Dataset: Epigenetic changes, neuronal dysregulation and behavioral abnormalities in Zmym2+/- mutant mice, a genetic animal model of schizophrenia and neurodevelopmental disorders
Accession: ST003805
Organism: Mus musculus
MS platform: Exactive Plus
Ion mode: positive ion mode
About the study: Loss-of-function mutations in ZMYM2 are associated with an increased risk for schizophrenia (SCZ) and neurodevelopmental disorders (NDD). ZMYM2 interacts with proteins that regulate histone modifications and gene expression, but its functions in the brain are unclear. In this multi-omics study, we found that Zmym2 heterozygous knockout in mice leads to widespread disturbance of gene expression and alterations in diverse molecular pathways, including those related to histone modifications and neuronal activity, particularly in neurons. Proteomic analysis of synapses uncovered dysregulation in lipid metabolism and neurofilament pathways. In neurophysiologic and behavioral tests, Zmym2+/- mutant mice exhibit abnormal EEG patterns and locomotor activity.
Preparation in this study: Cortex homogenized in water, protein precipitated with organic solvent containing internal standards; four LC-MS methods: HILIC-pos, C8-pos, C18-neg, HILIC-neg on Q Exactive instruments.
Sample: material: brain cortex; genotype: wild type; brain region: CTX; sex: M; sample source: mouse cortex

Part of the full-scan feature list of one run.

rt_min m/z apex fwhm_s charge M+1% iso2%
9.41 838.633 3.3e7 3 1 51 16
9.41 796.585 2.8e7 4 1 53 14
9.41 818.567 2.6e6 4 1 56 -
9.41 808.666 1.1e6 4 - - -
9.41 595.586 1.6e6 4 1 23 -
9.42 576.572 1.3e6 4 1 44 -
9.42 594.583 3.6e6 4 - - -
9.42 860.615 1.6e6 3 1 44 -
9.43 895.576 1.3e6 4 - - -
9.43 830.649 9.1e5 4 1 53 15
9.44 616.565 1.1e6 3 - - -
9.44 612.557 7.8e6 3 1 43 11
9.44 617.512 3.3e6 3 1 43 13
9.45 776.616 2.5e6 3 1 51 10
9.45 626.573 1.3e6 3 1 43 13
9.45 814.633 3.0e7 4 1 50 14
9.45 805.680 3.6e6 3 1 49 17
9.45 836.614 2.6e6 3 1 51 -
9.45 772.586 1.9e6 4 1 61 -
9.45 864.650 9.9e5 5 1 55 -
9.46 862.633 9.3e5 4 1 46 -
9.47 801.665 1.2e7 4 - - -
9.47 825.653 1.0e6 4 - - -
9.47 785.654 1.0e6 4 - - -
9.48 782.651 6.0e6 4 1 54 17
9.48 620.598 7.8e5 4 - - -
9.49 822.644 3.1e7 4 1 50 15
9.49 800.662 2.4e7 4 - - -
9.49 802.668 3.4e6 4 1 23 5
9.49 811.669 3.4e6 4 1 52 15
9.51 562.520 8.9e5 14 1 45 -
9.51 686.573 2.3e6 3 1 45 12
9.51 831.698 1.5e6 5 1 48 -
9.51 691.528 1.1e6 3 1 48 13
9.52 755.579 1.6e6 4 1 30 8
9.52 746.607 5.0e6 3 1 46 -
9.53 748.623 1.9e7 4 1 47 12
9.53 826.678 9.6e6 4 1 54 16
9.53 704.560 3.8e6 4 1 44 19
9.53 808.667 2.8e6 4 1 52 -
